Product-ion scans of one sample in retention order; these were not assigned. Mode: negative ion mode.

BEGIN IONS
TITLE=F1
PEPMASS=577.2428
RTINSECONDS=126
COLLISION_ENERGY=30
299.0364 6
321.0695 5
339.0368 6
339.0758 100
486.2178 26
513.2445 25
577.2440 87
END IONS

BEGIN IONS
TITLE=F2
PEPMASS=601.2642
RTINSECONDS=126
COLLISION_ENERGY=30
237.0361 5
253.0887 19
255.0398 23
287.1706 8
305.1718 24
361.2048 13
539.1931 8
539.2227 16
539.2615 3
557.2262 36
557.2402 54
583.2481 18
601.2671 100
END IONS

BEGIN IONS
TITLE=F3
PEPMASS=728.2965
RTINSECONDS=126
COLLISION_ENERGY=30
555.2830 100
END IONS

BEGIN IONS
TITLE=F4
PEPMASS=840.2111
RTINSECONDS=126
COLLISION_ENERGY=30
531.1695 7
607.1807 33
667.2046 100
766.5329 18
766.5795 6
780.1810 6
END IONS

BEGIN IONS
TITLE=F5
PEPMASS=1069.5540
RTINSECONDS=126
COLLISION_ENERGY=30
1069.5586 100
END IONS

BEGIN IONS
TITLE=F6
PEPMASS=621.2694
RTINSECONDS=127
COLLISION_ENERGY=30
327.2310 10
328.2367 13
513.2459 9
547.3445 16
577.2421 100
END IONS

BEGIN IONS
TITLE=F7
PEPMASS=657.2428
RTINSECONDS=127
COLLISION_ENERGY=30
577.2442 100
END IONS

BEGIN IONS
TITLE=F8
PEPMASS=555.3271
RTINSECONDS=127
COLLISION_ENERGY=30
225.0065 100
END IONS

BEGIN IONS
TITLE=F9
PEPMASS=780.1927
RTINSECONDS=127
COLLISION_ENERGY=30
157.9947 10
230.0077 5
303.2347 11
331.2603 9
332.2693 5
531.1522 9
531.1733 23
555.2817 73
607.1870 100
730.5909 6
780.2004 15
END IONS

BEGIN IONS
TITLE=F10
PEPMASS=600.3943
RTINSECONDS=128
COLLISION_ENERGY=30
301.2288 100
375.2300 64
END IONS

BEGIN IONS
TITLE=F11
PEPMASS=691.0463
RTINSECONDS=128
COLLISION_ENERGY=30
345.0217 100
END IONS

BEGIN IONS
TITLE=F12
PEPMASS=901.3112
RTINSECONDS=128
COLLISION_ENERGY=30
279.0634 6
555.2859 100
END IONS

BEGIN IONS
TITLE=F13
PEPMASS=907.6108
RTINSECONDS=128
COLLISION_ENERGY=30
251.2050 20
275.1946 72
345.0211 6
346.0183 17
397.1301 98
555.2706 11
631.3302 35
649.3384 18
649.3588 18
655.3329 100
673.3385 81
822.6226 20
829.6064 33
833.5876 13
833.6104 23
857.5819 34
857.5942 13
END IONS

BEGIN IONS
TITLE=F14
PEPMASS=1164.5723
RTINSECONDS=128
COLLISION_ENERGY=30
172.0043 24
232.0323 8
555.2692 85
931.5344 41
991.4925 34
1104.5170 40
1104.5513 27
1164.5784 100
END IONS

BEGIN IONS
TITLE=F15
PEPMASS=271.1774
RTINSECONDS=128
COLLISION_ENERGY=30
41.9991 10
80.9660 13
96.9696 15
125.0722 25
137.0743 100
154.1009 60
210.1171 65
253.1697 59
END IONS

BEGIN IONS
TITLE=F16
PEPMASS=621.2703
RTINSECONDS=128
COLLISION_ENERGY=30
327.2317 5
328.2315 6
513.2375 6
547.3479 8
577.2452 100
END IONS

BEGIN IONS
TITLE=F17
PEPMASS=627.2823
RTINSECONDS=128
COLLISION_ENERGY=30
328.2382 1
436.2784 1
553.3171 1
625.2806 1
627.2838 100
END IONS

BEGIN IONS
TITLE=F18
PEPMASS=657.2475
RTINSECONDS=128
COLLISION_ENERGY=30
577.2441 100
END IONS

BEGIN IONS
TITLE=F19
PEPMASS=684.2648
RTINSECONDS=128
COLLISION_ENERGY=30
577.2457 100
END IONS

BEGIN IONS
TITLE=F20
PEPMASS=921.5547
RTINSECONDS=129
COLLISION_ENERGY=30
748.5295 89
861.5555 5
882.6374 4
921.5646 100
END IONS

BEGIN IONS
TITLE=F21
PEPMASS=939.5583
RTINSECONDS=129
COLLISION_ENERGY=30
61.9889 4
157.9910 4
172.0034 7
327.2335 6
509.2607 10
748.5213 9
748.5473 4
750.5166 17
750.5589 6
792.4519 9
792.4769 12
818.4825 30
819.4669 8
819.5111 4
862.5292 6
865.5336 33
865.5706 6
877.5553 10
877.5837 15
921.5270 11
921.5611 15
939.5582 100
END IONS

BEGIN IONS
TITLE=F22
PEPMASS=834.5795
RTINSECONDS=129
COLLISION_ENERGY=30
363.2416 2
365.1962 2
436.2800 3
438.2986 3
486.2897 14
713.5325 2
722.5006 6
722.5289 2
746.4873 15
752.5286 16
760.5547 3
760.6010 7
760.6246 3
782.5933 6
784.5655 1
784.5820 3
802.5308 8
802.5609 10
834.5701 100
END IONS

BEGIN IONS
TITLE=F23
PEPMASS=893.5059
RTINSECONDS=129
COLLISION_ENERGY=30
301.2145 6
720.4947 86
778.5709 30
819.5677 100
END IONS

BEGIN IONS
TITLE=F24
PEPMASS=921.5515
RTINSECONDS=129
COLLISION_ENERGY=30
748.5248 79
903.5440 8
921.5617 100
END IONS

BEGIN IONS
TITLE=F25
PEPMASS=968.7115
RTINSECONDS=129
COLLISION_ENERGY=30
409.3077 11
849.6393 7
894.6769 100
908.5283 4
968.7070 51
END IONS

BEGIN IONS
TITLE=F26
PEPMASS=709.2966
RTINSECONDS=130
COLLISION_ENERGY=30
405.2745 10
558.2653 28
577.2426 100
580.2671 6
602.2910 6
621.2653 7
END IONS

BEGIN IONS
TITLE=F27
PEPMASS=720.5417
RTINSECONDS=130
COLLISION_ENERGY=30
257.2262 6
301.2159 100
436.2755 10
436.2906 7
END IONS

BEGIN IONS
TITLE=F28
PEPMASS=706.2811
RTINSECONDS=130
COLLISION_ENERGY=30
577.2436 100
621.2530 5
END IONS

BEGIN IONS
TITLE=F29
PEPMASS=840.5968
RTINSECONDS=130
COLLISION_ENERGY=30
303.2324 15
667.2144 8
746.4832 7
746.5270 11
766.5466 100
766.5779 35
778.5823 14
779.5577 9
780.5887 58
790.5610 11
840.6016 22
END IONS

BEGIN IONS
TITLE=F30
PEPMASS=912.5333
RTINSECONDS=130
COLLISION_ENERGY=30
277.2144 5
720.4807 25
720.5319 14
723.5020 5
723.5251 17
751.5662 5
792.4995 8
838.5134 7
838.5396 11
838.5789 9
850.5236 7
850.6873 7
862.5332 100
912.5398 7
END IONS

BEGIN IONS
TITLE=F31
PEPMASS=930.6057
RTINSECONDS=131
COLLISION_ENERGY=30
327.2320 20
811.5156 6
856.5745 100
930.6046 20
END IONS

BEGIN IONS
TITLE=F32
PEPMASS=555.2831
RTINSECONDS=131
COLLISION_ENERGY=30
225.0075 1
555.2855 100
END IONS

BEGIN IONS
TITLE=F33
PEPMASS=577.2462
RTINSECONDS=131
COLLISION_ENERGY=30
299.0487 7
486.2241 6
513.2387 14
555.2856 93
577.2466 100
END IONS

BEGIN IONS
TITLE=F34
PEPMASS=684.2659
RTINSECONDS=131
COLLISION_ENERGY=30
61.9887 5
577.2471 100
684.2670 4
END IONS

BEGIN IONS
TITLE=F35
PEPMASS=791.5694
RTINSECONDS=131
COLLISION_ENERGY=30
259.2487 1
303.2331 6
305.2344 1
329.2455 1
331.2578 3
463.2315 2
481.2304 2
579.2628 1
600.4110 2
709.5082 1
709.5301 2
717.5289 4
717.5531 2
778.5493 3
778.5825 1
791.5715 100
END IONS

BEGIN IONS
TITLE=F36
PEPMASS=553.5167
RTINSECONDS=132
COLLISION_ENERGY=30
225.0169 100
END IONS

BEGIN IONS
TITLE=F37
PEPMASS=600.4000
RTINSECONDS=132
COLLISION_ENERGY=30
267.2688 6
375.2350 3
403.2600 18
526.2903 6
600.4019 100
END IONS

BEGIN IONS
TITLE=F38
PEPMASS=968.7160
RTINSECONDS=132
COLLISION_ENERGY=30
409.3033 14
894.6780 100
968.7144 43
END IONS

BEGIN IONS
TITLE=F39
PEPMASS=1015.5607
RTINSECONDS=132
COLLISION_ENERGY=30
273.1945 4
301.2162 19
397.1308 36
415.1482 11
653.3065 4
653.3262 15
671.3331 15
681.3458 14
699.3597 100
955.5336 29
955.5672 7
968.7378 16
END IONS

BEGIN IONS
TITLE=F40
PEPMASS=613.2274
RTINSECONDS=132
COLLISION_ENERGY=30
537.1974 5
537.2158 25
555.2733 11
581.1810 6
581.2142 21
613.2216 100
END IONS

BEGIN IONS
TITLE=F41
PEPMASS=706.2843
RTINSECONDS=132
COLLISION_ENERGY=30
513.2584 5
577.2454 100
END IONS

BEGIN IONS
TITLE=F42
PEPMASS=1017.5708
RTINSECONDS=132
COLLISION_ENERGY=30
275.1995 12
301.2155 16
379.1238 7
397.1343 22
655.3343 33
673.3433 11
681.3456 33
699.3616 21
957.5565 100
END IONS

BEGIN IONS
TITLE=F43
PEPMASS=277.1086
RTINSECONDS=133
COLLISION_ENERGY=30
61.9911 97
147.0480 100
END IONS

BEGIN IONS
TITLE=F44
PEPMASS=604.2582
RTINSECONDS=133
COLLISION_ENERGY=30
61.9881 72
254.0936 73
290.1813 35
307.1940 67
308.1946 18
604.2520 100
END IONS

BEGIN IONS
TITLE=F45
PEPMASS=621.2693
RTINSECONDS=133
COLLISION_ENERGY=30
513.2430 11
547.3429 5
577.2443 100
END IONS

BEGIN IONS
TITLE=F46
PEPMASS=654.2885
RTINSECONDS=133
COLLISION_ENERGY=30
284.2430 13
328.2333 14
428.1781 16
459.2074 8
462.2994 51
465.3200 17
481.2325 22
532.1905 50
556.2889 9
577.2449 52
654.2861 100
END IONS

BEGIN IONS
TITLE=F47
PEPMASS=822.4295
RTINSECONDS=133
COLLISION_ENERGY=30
301.2188 8
331.2580 5
748.5277 100
778.5620 17
822.4230 5
END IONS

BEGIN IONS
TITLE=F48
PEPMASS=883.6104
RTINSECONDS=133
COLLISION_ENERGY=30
762.5463 4
776.5774 11
809.6248 100
821.6120 5
823.6061 7
883.6042 6
END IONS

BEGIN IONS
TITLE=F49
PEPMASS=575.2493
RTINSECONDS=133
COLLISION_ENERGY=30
253.2143 2
284.2715 2
575.2534 100
END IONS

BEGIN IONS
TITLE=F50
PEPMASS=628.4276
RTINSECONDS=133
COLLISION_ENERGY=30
267.2689 7
403.2553 35
436.2638 7
436.2826 7
554.3115 13
626.3102 5
628.4185 100
END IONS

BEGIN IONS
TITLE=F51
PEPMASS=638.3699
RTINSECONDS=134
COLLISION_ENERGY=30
464.3148 8
522.2972 6
522.3206 13
556.2659 7
556.2857 7
556.3022 3
564.3586 15
628.2890 14
638.3716 100
END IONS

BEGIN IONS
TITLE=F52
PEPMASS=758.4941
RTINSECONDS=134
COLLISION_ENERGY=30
303.2318 10
750.5358 100
758.4937 48
END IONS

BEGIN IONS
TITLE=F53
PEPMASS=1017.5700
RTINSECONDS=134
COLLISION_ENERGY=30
275.1973 12
301.2137 18
379.1228 10
397.1342 18
655.3321 34
673.3445 13
681.3445 37
699.3542 23
957.5568 100
END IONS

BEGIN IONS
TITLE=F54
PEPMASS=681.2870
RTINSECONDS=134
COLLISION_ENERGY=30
301.2189 7
377.2430 11
577.2440 100
END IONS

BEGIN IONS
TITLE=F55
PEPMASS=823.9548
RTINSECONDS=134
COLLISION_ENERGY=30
720.5005 7
750.5396 100
END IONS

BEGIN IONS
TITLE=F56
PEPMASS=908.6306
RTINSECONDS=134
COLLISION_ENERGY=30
61.9889 4
140.0335 5
141.0154 20
143.0374 5
252.2004 6
275.1969 15
327.2261 7
748.5298 19
750.5161 11
778.5587 8
811.5058 12
834.4683 8
834.5016 35
834.5474 20
834.6177 100
834.6472 6
834.6759 12
848.5988 12
856.5583 8
856.5973 12
858.5567 36
908.6172 41
END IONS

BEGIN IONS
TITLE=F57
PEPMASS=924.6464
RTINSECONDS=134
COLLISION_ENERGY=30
303.2256 10
750.5065 5
750.5412 89
751.5475 30
752.5530 23
850.5632 11
850.6376 100
863.5285 11
END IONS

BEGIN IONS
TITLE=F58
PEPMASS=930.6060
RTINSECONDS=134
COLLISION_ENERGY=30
327.2298 20
750.5430 12
811.5164 4
856.5725 100
930.6063 18
END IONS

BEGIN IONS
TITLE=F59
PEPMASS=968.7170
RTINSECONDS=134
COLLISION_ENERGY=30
409.3083 14
776.5532 4
849.6335 11
856.5665 18
894.6216 8
894.6832 100
908.5553 5
930.6237 5
968.7173 42
END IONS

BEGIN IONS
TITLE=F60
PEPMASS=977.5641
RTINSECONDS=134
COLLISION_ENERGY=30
275.1907 9
275.2039 6
303.2249 11
397.1317 5
655.3376 10
673.3523 10
750.5340 100
750.6048 20
894.6505 19
931.5457 30
END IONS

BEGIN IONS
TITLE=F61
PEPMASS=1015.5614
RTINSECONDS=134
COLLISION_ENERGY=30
301.2243 15
397.1353 31
653.2998 8
653.3160 8
681.3431 13
697.1239 5
699.3587 100
750.5328 18
752.5492 5
955.4995 5
955.5367 40
END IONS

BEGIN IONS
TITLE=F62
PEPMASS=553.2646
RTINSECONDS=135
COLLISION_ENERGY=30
225.0139 2
245.0449 1
253.2161 1
553.2675 100
END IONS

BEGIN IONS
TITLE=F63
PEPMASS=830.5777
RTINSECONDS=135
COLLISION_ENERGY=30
61.9893 9
303.2295 8
327.2284 4
683.4988 8
709.5028 18
710.5193 12
748.5065 5
753.5563 13
755.5918 13
756.5856 100
768.5725 20
778.5582 8
778.5892 6
780.5842 86
812.5918 4
830.5692 66
END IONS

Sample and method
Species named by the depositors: Galaxea fascicularis, Clavularia inflata
Instrument: ABI Sciex 6600 TripleTOF
Preparation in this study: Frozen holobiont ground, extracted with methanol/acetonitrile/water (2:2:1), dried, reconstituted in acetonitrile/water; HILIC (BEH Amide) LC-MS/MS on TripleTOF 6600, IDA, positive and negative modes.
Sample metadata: treatment: heat stress (33 °C); time: 72 h; material: whole coral holobiont; method: HILIC, negative mode; chromatography: HILIC; ACQUITY UPLC BEH Amide (100 x 2.1mm,1.7um)
Study: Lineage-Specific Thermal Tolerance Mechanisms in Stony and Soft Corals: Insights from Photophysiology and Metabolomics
